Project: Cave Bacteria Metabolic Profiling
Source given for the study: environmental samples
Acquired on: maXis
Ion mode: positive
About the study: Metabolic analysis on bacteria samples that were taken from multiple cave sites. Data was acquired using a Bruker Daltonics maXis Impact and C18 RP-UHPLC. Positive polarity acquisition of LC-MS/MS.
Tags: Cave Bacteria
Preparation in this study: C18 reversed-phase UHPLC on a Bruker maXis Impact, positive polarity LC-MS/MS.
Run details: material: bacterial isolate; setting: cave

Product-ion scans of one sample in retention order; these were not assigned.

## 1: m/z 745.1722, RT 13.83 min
BEGIN PEAKS
mass:186.120 int:83
mass:389.248 int:92
mass:409.257 int:108
mass:447.288 int:85
mass:496.324 int:212
mass:505.317 int:115
mass:525.832 int:103
mass:554.851 int:115
mass:719.062 int:93
mass:745.165 int:999
END PEAKS

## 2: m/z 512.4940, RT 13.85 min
BEGIN PEAKS
mass:184.910 int:294
mass:227.023 int:279
mass:256.260 int:769
mass:283.259 int:999
mass:327.224 int:471
mass:328.226 int:350
mass:344.220 int:498
mass:354.807 int:324
mass:374.236 int:328
mass:512.501 int:324
END PEAKS

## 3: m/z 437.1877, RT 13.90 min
BEGIN PEAKS
mass:57.902 int:71
mass:175.002 int:75
mass:176.989 int:79
mass:255.064 int:96
mass:257.112 int:88
mass:307.119 int:97
mass:327.227 int:117
mass:389.318 int:90
mass:393.197 int:130
mass:437.187 int:999
END PEAKS

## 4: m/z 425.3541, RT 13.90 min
BEGIN PEAKS
mass:97.105 int:130
mass:141.016 int:188
mass:169.055 int:141
mass:173.011 int:164
mass:175.089 int:123
mass:189.003 int:180
mass:201.001 int:125
mass:245.087 int:144
mass:342.198 int:177
mass:425.356 int:999
END PEAKS

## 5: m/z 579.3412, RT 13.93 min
BEGIN PEAKS
mass:149.024 int:129
mass:174.013 int:129
mass:184.895 int:135
mass:272.071 int:129
mass:276.198 int:148
mass:282.093 int:127
mass:297.111 int:129
mass:375.302 int:140
mass:576.479 int:156
mass:579.345 int:999
END PEAKS

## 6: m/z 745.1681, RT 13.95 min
BEGIN PEAKS
mass:351.718 int:79
mass:380.735 int:76
mass:438.286 int:87
mass:448.298 int:79
mass:496.322 int:69
mass:496.834 int:72
mass:525.343 int:93
mass:525.851 int:82
mass:583.395 int:62
mass:745.168 int:999
END PEAKS

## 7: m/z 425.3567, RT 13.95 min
BEGIN PEAKS
mass:142.026 int:77
mass:167.144 int:76
mass:185.024 int:76
mass:209.079 int:79
mass:210.034 int:82
mass:223.067 int:96
mass:241.034 int:87
mass:242.128 int:81
mass:346.193 int:98
mass:425.357 int:999
END PEAKS

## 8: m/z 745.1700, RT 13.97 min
BEGIN PEAKS
mass:331.205 int:67
mass:400.252 int:59
mass:438.287 int:61
mass:458.805 int:54
mass:467.308 int:98
mass:467.812 int:78
mass:496.325 int:110
mass:496.824 int:60
mass:525.345 int:93
mass:745.170 int:999
END PEAKS
